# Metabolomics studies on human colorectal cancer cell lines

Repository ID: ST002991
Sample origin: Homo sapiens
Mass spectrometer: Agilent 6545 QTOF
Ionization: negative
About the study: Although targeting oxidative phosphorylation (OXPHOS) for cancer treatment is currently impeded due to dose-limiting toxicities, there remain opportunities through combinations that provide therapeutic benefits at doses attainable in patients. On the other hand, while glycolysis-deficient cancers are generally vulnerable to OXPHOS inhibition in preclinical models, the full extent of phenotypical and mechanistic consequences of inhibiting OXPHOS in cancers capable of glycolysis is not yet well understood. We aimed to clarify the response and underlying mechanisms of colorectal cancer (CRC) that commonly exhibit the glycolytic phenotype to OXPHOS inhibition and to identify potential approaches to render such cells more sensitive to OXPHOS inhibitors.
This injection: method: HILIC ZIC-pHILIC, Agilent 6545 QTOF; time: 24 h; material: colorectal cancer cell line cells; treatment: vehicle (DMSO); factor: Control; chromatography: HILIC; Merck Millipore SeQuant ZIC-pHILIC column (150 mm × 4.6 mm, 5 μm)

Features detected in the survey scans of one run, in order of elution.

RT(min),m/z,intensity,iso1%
15.39,280.103,2.1e3,-
15.40,156.949,3.5e3,-
15.40,143.035,2.0e3,-
15.41,188.956,2.8e3,-
15.43,161.049,4.3e3,-
15.44,204.913,2.4e3,-
15.48,331.001,2.4e3,-
15.48,87.020,2.4e3,-
15.48,310.922,2.2e3,-
15.49,113.024,2.6e3,-
15.49,494.992,2.5e3,-
15.50,288.996,2.8e3,-
15.50,290.906,2.1e3,-
15.50,127.948,2.1e3,-
15.51,289.908,2.4e3,-
15.51,364.910,2.3e3,-
15.52,290.087,7.3e3,-
15.53,664.116,3.5e3,32
15.53,174.844,3.2e3,-
15.53,176.826,2.2e3,-
15.54,170.848,8.4e3,-
15.54,89.025,6.0e3,-
15.54,60.010,4.4e3,-
15.54,326.060,3.8e3,-
15.54,233.942,3.4e3,-
15.54,89.036,3.3e3,-
15.54,287.930,2.9e3,-
15.54,336.918,2.2e3,-
15.55,137.987,8.5e3,-
15.55,172.846,7.3e3,-
15.55,174.828,7.2e3,-
15.55,191.065,4.8e3,-
15.55,290.109,3.6e3,-
15.55,268.901,3.2e3,-
15.55,171.832,2.8e3,-
15.55,196.903,2.7e3,-
15.55,161.061,2.2e3,-
15.57,209.934,1.0e4,-
15.57,214.072,7.1e3,-
15.57,168.852,5.3e3,-
15.57,209.951,4.9e3,-
15.57,234.924,4.7e3,-
15.57,235.007,3.5e3,-
15.57,87.009,3.2e3,-
15.57,361.028,2.9e3,-
15.57,104.011,2.5e3,-
15.58,179.055,1.0e4,-
15.58,288.974,5.9e3,-
15.58,336.897,5.3e3,-
15.58,216.036,5.3e3,-
15.58,179.034,3.9e3,-
15.58,444.995,2.9e3,-
15.59,283.048,2.7e3,-
15.60,170.997,7.7e3,-
15.60,260.979,2.5e3,-
15.60,329.117,2.4e3,-
15.60,314.904,2.2e3,-
15.60,342.045,2.2e3,-
15.61,383.051,6.6e3,53
15.61,810.067,3.6e3,-
15.62,373.081,2.9e3,-
15.62,205.035,2.1e3,-
15.63,346.891,1.0e4,-
15.63,788.087,7.8e3,35
15.63,309.101,4.6e3,-
15.63,330.917,3.7e3,29
15.63,526.049,3.2e3,-
15.63,167.836,2.7e3,-
15.64,92.928,6.5e3,-
15.64,361.006,4.8e3,-
15.64,283.029,4.5e3,-
15.64,191.068,4.4e3,-
15.64,191.017,2.9e3,-
15.64,434.120,2.1e3,-
15.64,259.930,2.1e3,-
15.66,434.097,4.8e3,-
15.66,138.001,4.7e3,-
15.66,92.940,3.4e3,-
15.66,258.980,2.4e3,-
15.66,307.059,2.4e3,-
15.68,197.824,3.2e3,-
15.68,353.100,2.6e3,-
15.68,150.889,2.5e3,-
15.68,336.920,2.4e3,-
15.69,134.865,9.2e3,-
15.69,132.868,7.8e3,-
15.69,118.900,4.0e3,-
15.69,325.205,3.3e3,-
15.69,255.821,3.1e3,-
15.69,338.971,2.9e3,-
15.69,208.025,2.5e3,-
15.69,312.929,2.3e3,-
15.69,485.131,2.1e3,-
15.69,390.042,2.1e3,-
15.70,368.059,5.2e3,-
15.70,312.907,4.7e3,-
15.70,132.882,3.9e3,-
15.70,339.198,3.2e3,-
15.70,134.062,3.0e3,-
15.70,344.063,2.9e3,-
